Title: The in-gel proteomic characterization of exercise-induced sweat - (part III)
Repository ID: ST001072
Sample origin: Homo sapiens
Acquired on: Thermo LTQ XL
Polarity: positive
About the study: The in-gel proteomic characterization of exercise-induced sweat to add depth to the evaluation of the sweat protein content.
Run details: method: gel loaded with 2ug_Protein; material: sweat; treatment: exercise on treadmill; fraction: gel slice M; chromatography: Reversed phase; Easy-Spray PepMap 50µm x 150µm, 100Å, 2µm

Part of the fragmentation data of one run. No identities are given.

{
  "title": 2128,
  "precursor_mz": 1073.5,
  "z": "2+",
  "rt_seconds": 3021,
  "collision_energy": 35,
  "mz": [634.3, 747.1, 845.4, 846.3, 901.5, 945.4, 1033.4, 1051.3, 1054.7, 1055.8, 1104.1, 1122.6, 1200.8, 1299.9],
  "i": [7, 16, 7, 38, 4, 71, 6, 8, 11, 9, 6, 5, 100, 32]
}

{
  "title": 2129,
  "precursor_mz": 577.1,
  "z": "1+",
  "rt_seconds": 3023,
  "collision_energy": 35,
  "mz": [221.2, 281.1, 355.1, 415.0, 463.1, 482.9, 517.0, 518.0, 533.1, 541.1, 549.3, 557.3, 559.0, 560.1],
  "i": [14, 14, 25, 16, 14, 13, 17, 18, 11, 10, 14, 11, 100, 11]
}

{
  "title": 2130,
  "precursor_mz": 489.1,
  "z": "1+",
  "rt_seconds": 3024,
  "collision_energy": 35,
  "mz": [374.8, 395.2, 400.6, 401.2, 418.1, 428.6, 429.6, 442.9, 444.8, 447.5, 452.9, 468.8, 470.2, 471.1],
  "i": [8, 11, 26, 100, 5, 6, 6, 5, 8, 3, 4, 7, 22, 40]
}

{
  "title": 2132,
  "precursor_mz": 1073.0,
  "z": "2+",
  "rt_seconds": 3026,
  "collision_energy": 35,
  "mz": [634.3, 747.2, 846.4, 945.3, 1014.4, 1020.7, 1029.3, 1033.4, 1200.7, 1201.5, 1284.1, 1299.8, 1398.9, 1511.9],
  "i": [6, 19, 43, 54, 3, 5, 6, 4, 100, 4, 4, 40, 6, 4]
}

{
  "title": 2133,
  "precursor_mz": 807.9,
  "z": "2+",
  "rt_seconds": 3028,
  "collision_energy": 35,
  "mz": [395.3, 547.4, 565.4, 609.4, 693.6, 708.5, 790.2, 922.7, 988.7, 1006.6, 1032.7, 1050.6, 1220.4, 1367.8],
  "i": [55, 31, 33, 100, 31, 53, 85, 47, 33, 37, 32, 72, 35, 35]
}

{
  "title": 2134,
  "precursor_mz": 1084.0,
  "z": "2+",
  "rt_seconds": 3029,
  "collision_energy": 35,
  "mz": [746.8, 747.5, 846.4, 935.3, 955.1, 1057.6, 1060.9, 1065.6, 1066.6, 1194.6, 1222.9, 1224.0, 1263.2, 1322.0],
  "i": [42, 43, 66, 42, 54, 41, 49, 84, 68, 39, 99, 100, 48, 63]
}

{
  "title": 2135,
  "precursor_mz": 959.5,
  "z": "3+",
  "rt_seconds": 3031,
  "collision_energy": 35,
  "mz": [844.9, 886.3, 893.7, 899.8, 910.8, 921.8, 922.8, 940.5, 941.5, 944.1, 1045.2, 1161.3, 1196.6, 1260.3],
  "i": [95, 42, 32, 30, 53, 34, 38, 61, 100, 35, 43, 48, 31, 37]
}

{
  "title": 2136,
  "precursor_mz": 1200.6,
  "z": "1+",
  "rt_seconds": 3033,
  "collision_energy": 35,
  "mz": [501.2, 811.2, 924.9, 933.2, 1005.5, 1054.6, 1100.5, 1102.6, 1103.6, 1137.0, 1164.5, 1172.6, 1181.5, 1182.9],
  "i": [58, 61, 75, 76, 50, 81, 66, 71, 84, 78, 63, 72, 62, 100]
}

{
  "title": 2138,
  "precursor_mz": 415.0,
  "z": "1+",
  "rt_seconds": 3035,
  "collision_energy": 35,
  "mz": [301.1, 321.1, 327.0, 344.7, 355.1, 356.0, 369.1, 371.2, 379.0, 396.2, 397.1, 398.2, 399.1, 415.2],
  "i": [3, 3, 100, 11, 3, 1, 1, 3, 1, 6, 13, 1, 5, 1]
}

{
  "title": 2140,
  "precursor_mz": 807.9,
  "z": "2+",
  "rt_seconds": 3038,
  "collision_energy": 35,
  "mz": [565.3, 609.5, 693.4, 708.6, 749.1, 767.5, 789.1, 790.1, 864.1, 922.5, 1050.7, 1163.7, 1202.7, 1220.6],
  "i": [46, 37, 48, 33, 36, 37, 59, 73, 32, 40, 100, 30, 32, 64]
}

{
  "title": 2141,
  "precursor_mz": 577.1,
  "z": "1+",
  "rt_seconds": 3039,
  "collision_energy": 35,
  "mz": [221.1, 355.1, 415.1, 463.2, 483.0, 489.2, 517.0, 518.0, 531.0, 532.1, 535.9, 540.7, 558.3, 559.2],
  "i": [30, 68, 19, 32, 21, 21, 19, 36, 24, 22, 27, 21, 54, 100]
}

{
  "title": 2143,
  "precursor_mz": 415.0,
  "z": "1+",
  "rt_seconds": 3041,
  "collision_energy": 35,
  "mz": [301.1, 321.0, 327.0, 344.1, 344.8, 355.4, 369.1, 371.2, 374.0, 387.3, 395.1, 396.2, 397.0, 399.1],
  "i": [3, 2, 100, 1, 10, 1, 1, 2, 3, 1, 2, 4, 12, 6]
}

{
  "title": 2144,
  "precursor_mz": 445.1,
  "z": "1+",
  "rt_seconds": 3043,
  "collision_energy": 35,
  "mz": [331.0, 341.0, 347.6, 349.0, 350.9, 385.2, 386.1, 399.0, 407.0, 409.3, 424.9, 426.9, 428.5, 429.2],
  "i": [11, 18, 4, 3, 8, 3, 6, 4, 3, 3, 3, 39, 21, 100]
}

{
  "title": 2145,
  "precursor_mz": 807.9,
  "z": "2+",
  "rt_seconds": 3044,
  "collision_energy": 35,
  "mz": [395.3, 565.2, 609.5, 708.5, 748.8, 790.4, 791.3, 889.4, 922.7, 1006.6, 1007.7, 1050.6, 1163.8, 1220.5],
  "i": [56, 42, 100, 59, 30, 81, 31, 31, 33, 43, 36, 81, 32, 43]
}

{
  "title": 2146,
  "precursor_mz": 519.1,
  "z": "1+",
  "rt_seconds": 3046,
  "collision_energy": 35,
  "mz": [281.2, 404.1, 405.2, 422.2, 425.1, 460.0, 472.2, 473.1, 477.7, 499.1, 500.1, 501.1, 502.4, 503.1],
  "i": [40, 21, 16, 21, 16, 22, 9, 18, 18, 12, 96, 100, 11, 17]
}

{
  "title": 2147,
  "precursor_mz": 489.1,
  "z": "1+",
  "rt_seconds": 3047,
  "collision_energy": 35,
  "mz": [375.0, 395.2, 401.0, 416.0, 429.3, 430.1, 442.6, 445.3, 453.2, 469.1, 470.2, 471.1, 472.1, 489.2],
  "i": [4, 4, 100, 3, 5, 4, 4, 5, 5, 4, 20, 28, 4, 3]
}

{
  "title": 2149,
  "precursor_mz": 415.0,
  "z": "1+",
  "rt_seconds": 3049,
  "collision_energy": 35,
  "mz": [288.1, 301.0, 309.2, 320.9, 327.0, 344.9, 356.1, 370.3, 373.9, 394.4, 395.2, 396.4, 397.2, 399.0],
  "i": [2, 2, 2, 2, 100, 12, 2, 2, 1, 2, 2, 8, 11, 5]
}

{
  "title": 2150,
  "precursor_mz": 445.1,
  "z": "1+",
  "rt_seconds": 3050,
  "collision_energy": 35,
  "mz": [282.2, 295.2, 331.2, 341.1, 350.6, 351.4, 358.8, 386.0, 401.3, 409.0, 425.3, 426.5, 427.3, 429.1],
  "i": [3, 3, 8, 21, 6, 4, 4, 5, 6, 6, 5, 13, 23, 100]
}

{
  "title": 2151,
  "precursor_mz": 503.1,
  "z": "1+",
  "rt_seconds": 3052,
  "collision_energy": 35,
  "mz": [221.2, 265.1, 281.1, 298.0, 298.9, 341.1, 367.2, 389.2, 415.0, 418.2, 440.2, 482.2, 484.3, 485.1],
  "i": [11, 6, 100, 5, 9, 14, 6, 5, 33, 10, 5, 5, 18, 25]
}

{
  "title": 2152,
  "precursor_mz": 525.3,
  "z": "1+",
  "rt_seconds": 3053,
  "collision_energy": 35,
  "mz": [264.3, 282.2, 299.4, 389.1, 429.3, 431.1, 453.2, 465.7, 489.2, 504.5, 505.3, 506.4, 507.3, 508.3],
  "i": [6, 100, 3, 2, 3, 4, 2, 6, 3, 5, 3, 7, 31, 4]
}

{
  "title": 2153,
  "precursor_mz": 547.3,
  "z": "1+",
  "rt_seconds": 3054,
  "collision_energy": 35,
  "mz": [266.2, 304.2, 454.3, 475.1, 487.8, 502.5, 505.7, 511.1, 519.2, 526.8, 528.5, 529.2, 530.3, 547.2],
  "i": [58, 61, 13, 11, 34, 11, 12, 23, 11, 14, 46, 100, 50, 12]
}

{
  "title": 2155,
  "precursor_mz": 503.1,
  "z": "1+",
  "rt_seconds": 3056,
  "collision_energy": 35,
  "mz": [221.2, 265.2, 281.0, 298.7, 341.1, 366.9, 389.1, 415.0, 443.1, 444.1, 461.7, 483.3, 484.3, 485.1],
  "i": [8, 3, 100, 9, 8, 3, 4, 29, 3, 5, 6, 5, 15, 14]
}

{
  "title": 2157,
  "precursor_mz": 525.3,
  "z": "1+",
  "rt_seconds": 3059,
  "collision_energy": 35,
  "mz": [282.1, 298.3, 411.1, 428.5, 429.3, 431.1, 453.2, 466.0, 483.5, 489.3, 504.9, 507.0, 508.1, 516.2],
  "i": [100, 6, 13, 6, 7, 11, 15, 18, 9, 9, 17, 87, 12, 6]
}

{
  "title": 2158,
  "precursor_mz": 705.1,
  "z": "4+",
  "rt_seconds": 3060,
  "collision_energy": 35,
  "mz": [584.8, 591.2, 641.2, 645.9, 676.7, 677.8, 686.6, 687.2, 732.9, 768.2, 824.8, 874.1, 891.1, 960.5],
  "i": [31, 44, 29, 39, 49, 24, 61, 71, 32, 100, 60, 34, 27, 25]
}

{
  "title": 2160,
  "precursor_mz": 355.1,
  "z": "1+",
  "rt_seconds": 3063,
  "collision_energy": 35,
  "mz": [267.0, 269.1, 284.4, 285.0, 311.2, 336.3, 337.1, 339.1],
  "i": [100, 2, 2, 16, 1, 2, 4, 4]
}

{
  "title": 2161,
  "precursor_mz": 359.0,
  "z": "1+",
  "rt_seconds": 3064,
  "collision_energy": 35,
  "mz": [268.2, 269.1, 270.0, 271.0, 288.1, 296.3, 312.9, 315.2, 327.1, 339.3, 341.0, 342.1, 343.1, 358.7],
  "i": [4, 13, 20, 8, 3, 4, 4, 5, 10, 7, 100, 3, 4, 7]
}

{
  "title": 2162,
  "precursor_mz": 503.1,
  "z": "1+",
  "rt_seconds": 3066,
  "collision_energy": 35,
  "mz": [221.1, 281.0, 298.2, 298.9, 341.1, 409.0, 415.2, 443.8, 459.2, 462.0, 482.5, 483.4, 484.4, 485.2],
  "i": [8, 100, 4, 5, 13, 4, 29, 6, 4, 5, 4, 3, 10, 19]
}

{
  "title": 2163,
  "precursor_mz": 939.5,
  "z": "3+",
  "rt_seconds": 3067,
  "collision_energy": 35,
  "mz": [472.9, 535.6, 669.4, 825.2, 880.1, 893.1, 902.6, 909.5, 921.0, 1074.5, 1126.0, 1168.7, 1171.4, 1237.3],
  "i": [39, 47, 60, 44, 39, 44, 44, 40, 100, 98, 44, 56, 57, 51]
}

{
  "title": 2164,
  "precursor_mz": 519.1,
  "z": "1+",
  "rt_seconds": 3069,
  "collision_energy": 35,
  "mz": [281.1, 404.3, 405.2, 425.1, 460.0, 473.2, 475.3, 477.4, 478.2, 483.3, 499.2, 500.2, 501.1, 503.2],
  "i": [45, 12, 20, 20, 34, 18, 12, 12, 12, 15, 20, 71, 100, 17]
}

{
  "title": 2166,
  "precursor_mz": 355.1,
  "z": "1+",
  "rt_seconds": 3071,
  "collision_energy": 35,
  "mz": [267.0, 269.1, 284.9, 336.3, 337.1, 339.1],
  "i": [100, 2, 16, 1, 5, 5]
}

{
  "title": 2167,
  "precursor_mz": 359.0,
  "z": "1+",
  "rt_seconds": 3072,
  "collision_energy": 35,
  "mz": [268.0, 269.0, 270.1, 271.1, 300.2, 314.2, 318.0, 323.0, 327.1, 335.4, 340.5, 341.1, 342.1, 343.1],
  "i": [8, 16, 21, 7, 3, 3, 5, 3, 7, 3, 17, 100, 4, 3]
}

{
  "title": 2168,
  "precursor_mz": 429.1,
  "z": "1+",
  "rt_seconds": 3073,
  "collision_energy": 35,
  "mz": [209.0, 319.0, 335.0, 341.0, 357.4, 358.6, 369.0, 370.2, 388.2, 393.2, 410.3, 411.2],
  "i": [2, 4, 1, 100, 2, 11, 1, 1, 1, 3, 5, 7]
}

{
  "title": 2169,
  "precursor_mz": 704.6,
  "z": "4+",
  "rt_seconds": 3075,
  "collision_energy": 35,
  "mz": [585.0, 591.2, 641.5, 645.3, 677.3, 686.4, 687.1, 688.0, 732.4, 768.1, 824.5, 825.2, 857.7, 874.4],
  "i": [32, 50, 27, 33, 36, 49, 100, 27, 41, 41, 47, 39, 58, 71]
}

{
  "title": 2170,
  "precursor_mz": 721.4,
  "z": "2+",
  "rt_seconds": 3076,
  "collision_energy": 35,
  "mz": [584.4, 585.1, 607.0, 653.8, 661.3, 662.1, 675.2, 683.2, 685.1, 700.9, 702.5, 703.2, 704.3, 817.1],
  "i": [15, 21, 62, 18, 16, 50, 23, 26, 34, 22, 73, 100, 35, 24]
}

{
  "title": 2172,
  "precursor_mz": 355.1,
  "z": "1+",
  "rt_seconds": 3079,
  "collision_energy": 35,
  "mz": [229.0, 267.0, 269.1, 285.0, 311.1, 337.0, 339.2],
  "i": [1, 100, 2, 16, 1, 6, 4]
}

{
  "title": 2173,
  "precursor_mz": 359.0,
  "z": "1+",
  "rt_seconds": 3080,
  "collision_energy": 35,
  "mz": [265.1, 268.1, 269.1, 270.0, 271.1, 288.0, 296.2, 297.2, 314.1, 315.1, 318.1, 327.0, 341.0, 342.1],
  "i": [4, 6, 10, 26, 7, 4, 11, 4, 8, 4, 4, 11, 100, 4]
}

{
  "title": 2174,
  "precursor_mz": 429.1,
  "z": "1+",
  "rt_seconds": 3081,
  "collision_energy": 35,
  "mz": [208.9, 318.5, 319.1, 335.0, 341.0, 357.8, 358.7, 370.2, 385.3, 387.9, 393.0, 409.0, 410.2, 411.1],
  "i": [1, 1, 3, 2, 100, 3, 10, 1, 2, 1, 3, 2, 5, 7]
}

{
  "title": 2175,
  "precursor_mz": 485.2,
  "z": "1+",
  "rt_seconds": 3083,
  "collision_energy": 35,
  "mz": [213.1, 241.0, 285.1, 295.3, 371.1, 391.0, 413.3, 414.3, 423.1, 426.1, 441.3, 449.2, 467.0, 468.2],
  "i": [3, 3, 3, 5, 5, 3, 100, 7, 3, 5, 11, 3, 30, 5]
}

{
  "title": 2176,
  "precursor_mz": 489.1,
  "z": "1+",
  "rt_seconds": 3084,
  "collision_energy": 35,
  "mz": [395.1, 401.1, 418.4, 429.5, 443.3, 444.4, 445.2, 448.1, 452.5, 453.1, 469.1, 470.5, 471.2, 479.4],
  "i": [7, 100, 4, 8, 4, 4, 5, 4, 3, 7, 5, 16, 28, 4]
}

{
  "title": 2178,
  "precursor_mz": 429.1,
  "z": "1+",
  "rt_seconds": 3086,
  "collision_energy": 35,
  "mz": [315.1, 319.1, 325.1, 334.9, 341.1, 356.9, 358.0, 358.6, 385.3, 388.0, 393.1, 409.2, 410.3, 411.1],
  "i": [1, 5, 1, 1, 100, 2, 3, 9, 1, 1, 2, 2, 4, 7]
}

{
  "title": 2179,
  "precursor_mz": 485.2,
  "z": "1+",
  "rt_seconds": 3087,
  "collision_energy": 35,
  "mz": [370.1, 371.1, 390.9, 413.3, 425.1, 426.1, 439.1, 441.2, 443.8, 448.8, 465.1, 466.2, 467.1, 485.0],
  "i": [4, 8, 9, 100, 12, 18, 6, 10, 8, 13, 6, 5, 65, 13]
}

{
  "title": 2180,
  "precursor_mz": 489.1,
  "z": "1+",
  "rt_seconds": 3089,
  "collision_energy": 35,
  "mz": [375.0, 395.2, 400.3, 401.1, 417.8, 429.1, 430.1, 443.0, 445.4, 453.0, 468.3, 469.4, 470.3, 471.0],
  "i": [7, 5, 6, 100, 3, 3, 3, 4, 3, 7, 3, 6, 11, 27]
}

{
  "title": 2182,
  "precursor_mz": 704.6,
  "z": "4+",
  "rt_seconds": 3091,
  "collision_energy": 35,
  "mz": [584.9, 589.9, 640.7, 642.2, 645.1, 673.9, 676.9, 683.0, 684.3, 686.0, 686.9, 768.1, 824.7, 874.2],
  "i": [37, 67, 27, 29, 93, 38, 35, 27, 36, 85, 100, 76, 71, 37]
}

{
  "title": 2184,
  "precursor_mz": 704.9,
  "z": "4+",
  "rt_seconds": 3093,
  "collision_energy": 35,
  "mz": [585.1, 590.1, 590.9, 640.5, 643.6, 644.8, 645.8, 676.7, 685.7, 686.7, 733.0, 768.1, 824.8, 962.2],
  "i": [34, 42, 41, 31, 39, 55, 52, 35, 100, 79, 56, 67, 63, 32]
}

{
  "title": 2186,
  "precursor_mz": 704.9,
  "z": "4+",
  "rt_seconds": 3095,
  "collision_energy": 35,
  "mz": [568.5, 569.6, 590.1, 591.2, 641.0, 645.2, 677.3, 686.0, 686.9, 732.6, 768.1, 874.0, 890.6, 960.3],
  "i": [37, 36, 45, 38, 47, 100, 68, 96, 70, 43, 42, 43, 50, 32]
}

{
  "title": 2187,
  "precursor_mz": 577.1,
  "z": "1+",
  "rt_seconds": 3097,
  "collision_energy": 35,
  "mz": [221.1, 281.1, 355.2, 415.2, 462.4, 483.1, 488.9, 517.3, 518.1, 531.1, 557.2, 558.5, 559.2, 577.0],
  "i": [23, 22, 42, 32, 17, 20, 18, 30, 23, 16, 20, 71, 100, 21]
}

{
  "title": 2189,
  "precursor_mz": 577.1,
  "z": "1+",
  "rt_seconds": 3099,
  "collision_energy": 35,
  "mz": [221.1, 267.2, 281.1, 355.2, 463.1, 482.9, 488.9, 518.1, 535.5, 541.1, 548.5, 557.6, 558.3, 559.1],
  "i": [23, 10, 20, 23, 13, 12, 14, 17, 13, 14, 12, 22, 21, 100]
}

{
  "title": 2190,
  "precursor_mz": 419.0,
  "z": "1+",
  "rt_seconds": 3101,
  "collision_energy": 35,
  "mz": [304.2, 305.3, 324.2, 325.2, 328.1, 329.1, 330.1, 331.0, 383.1, 400.2, 401.2, 402.1, 403.1, 419.0],
  "i": [8, 7, 65, 19, 11, 16, 25, 8, 8, 33, 100, 7, 24, 7]
}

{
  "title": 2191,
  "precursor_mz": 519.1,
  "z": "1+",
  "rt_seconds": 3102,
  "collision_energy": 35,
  "mz": [281.1, 404.2, 405.2, 415.2, 425.0, 459.7, 478.1, 480.9, 482.5, 499.0, 500.3, 501.2, 502.2, 503.0],
  "i": [53, 19, 18, 12, 15, 47, 11, 11, 23, 25, 77, 100, 12, 27]
}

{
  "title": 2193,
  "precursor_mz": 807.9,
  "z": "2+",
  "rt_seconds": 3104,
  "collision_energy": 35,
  "mz": [395.4, 565.4, 609.3, 694.2, 708.5, 762.3, 790.0, 922.5, 923.4, 988.6, 1051.8, 1163.7, 1203.5, 1220.7],
  "i": [76, 45, 92, 97, 65, 42, 100, 67, 57, 48, 43, 54, 61, 57]
}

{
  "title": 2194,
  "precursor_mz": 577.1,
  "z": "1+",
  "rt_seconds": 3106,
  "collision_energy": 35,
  "mz": [221.1, 281.1, 355.1, 415.2, 441.0, 463.1, 483.1, 517.8, 523.2, 530.2, 556.5, 557.4, 558.3, 559.0],
  "i": [32, 24, 26, 14, 9, 19, 15, 25, 10, 13, 10, 10, 32, 100]
}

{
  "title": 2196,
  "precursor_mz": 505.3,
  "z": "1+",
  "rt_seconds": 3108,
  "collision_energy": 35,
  "mz": [281.1, 282.1, 283.1, 343.2, 391.0, 411.1, 417.2, 446.0, 447.4, 463.9, 485.1, 486.8, 487.4, 488.1],
  "i": [80, 41, 100, 20, 43, 22, 32, 37, 34, 31, 37, 88, 52, 25]
}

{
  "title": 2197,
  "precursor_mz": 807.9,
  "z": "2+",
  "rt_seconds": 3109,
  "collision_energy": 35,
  "mz": [395.3, 547.4, 609.4, 693.3, 708.3, 763.1, 763.8, 788.2, 789.2, 790.0, 988.5, 990.4, 1050.7, 1220.6],
  "i": [44, 44, 55, 97, 84, 69, 55, 71, 100, 88, 52, 54, 76, 74]
}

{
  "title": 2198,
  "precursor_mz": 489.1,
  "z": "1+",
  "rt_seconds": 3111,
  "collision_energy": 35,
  "mz": [375.1, 395.1, 401.0, 418.2, 429.3, 443.1, 445.3, 448.0, 453.0, 468.4, 469.4, 470.4, 471.2, 472.0],
  "i": [4, 5, 100, 3, 5, 3, 4, 4, 8, 4, 5, 19, 27, 3]
}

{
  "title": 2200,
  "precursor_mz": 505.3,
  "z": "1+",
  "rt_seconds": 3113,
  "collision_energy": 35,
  "mz": [281.1, 282.0, 283.2, 391.0, 411.1, 417.1, 429.5, 447.3, 459.3, 461.1, 469.2, 486.6, 487.2, 488.2],
  "i": [56, 31, 97, 24, 32, 42, 28, 33, 17, 26, 16, 39, 100, 25]
}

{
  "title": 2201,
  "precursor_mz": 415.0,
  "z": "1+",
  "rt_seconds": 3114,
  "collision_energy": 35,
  "mz": [301.1, 321.1, 327.0, 344.2, 344.9, 355.2, 356.1, 370.2, 378.3, 395.3, 396.2, 397.0, 399.1, 415.0],
  "i": [2, 2, 100, 3, 9, 2, 2, 2, 2, 2, 7, 11, 5, 2]
}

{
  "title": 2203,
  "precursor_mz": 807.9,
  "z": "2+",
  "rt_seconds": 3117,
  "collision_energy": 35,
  "mz": [565.1, 609.5, 694.0, 708.4, 749.3, 778.4, 789.5, 790.3, 873.0, 907.6, 1050.9, 1051.8, 1163.7, 1220.9],
  "i": [73, 96, 91, 87, 44, 52, 74, 100, 48, 42, 89, 78, 74, 58]
}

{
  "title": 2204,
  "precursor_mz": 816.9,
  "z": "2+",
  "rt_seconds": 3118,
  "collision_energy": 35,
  "mz": [690.2, 701.5, 703.5, 722.8, 757.0, 757.9, 760.5, 796.6, 798.1, 799.1, 800.8, 874.3, 877.2, 878.1],
  "i": [15, 22, 24, 25, 41, 19, 24, 25, 100, 79, 19, 18, 18, 22]
}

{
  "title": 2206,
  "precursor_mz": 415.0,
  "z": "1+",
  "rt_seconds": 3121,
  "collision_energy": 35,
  "mz": [301.0, 321.0, 326.9, 343.8, 344.8, 355.0, 356.0, 369.1, 371.3, 374.1, 395.2, 396.3, 397.1, 399.0],
  "i": [4, 7, 100, 2, 13, 2, 1, 2, 2, 2, 1, 7, 13, 5]
}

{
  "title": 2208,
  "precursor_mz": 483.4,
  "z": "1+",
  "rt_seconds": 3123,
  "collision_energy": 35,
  "mz": [175.2, 232.8, 291.0, 368.9, 389.1, 390.1, 424.1, 425.1, 439.1, 447.1, 455.3, 463.0, 465.0, 466.1],
  "i": [18, 20, 11, 25, 25, 8, 15, 9, 15, 16, 12, 23, 100, 33]
}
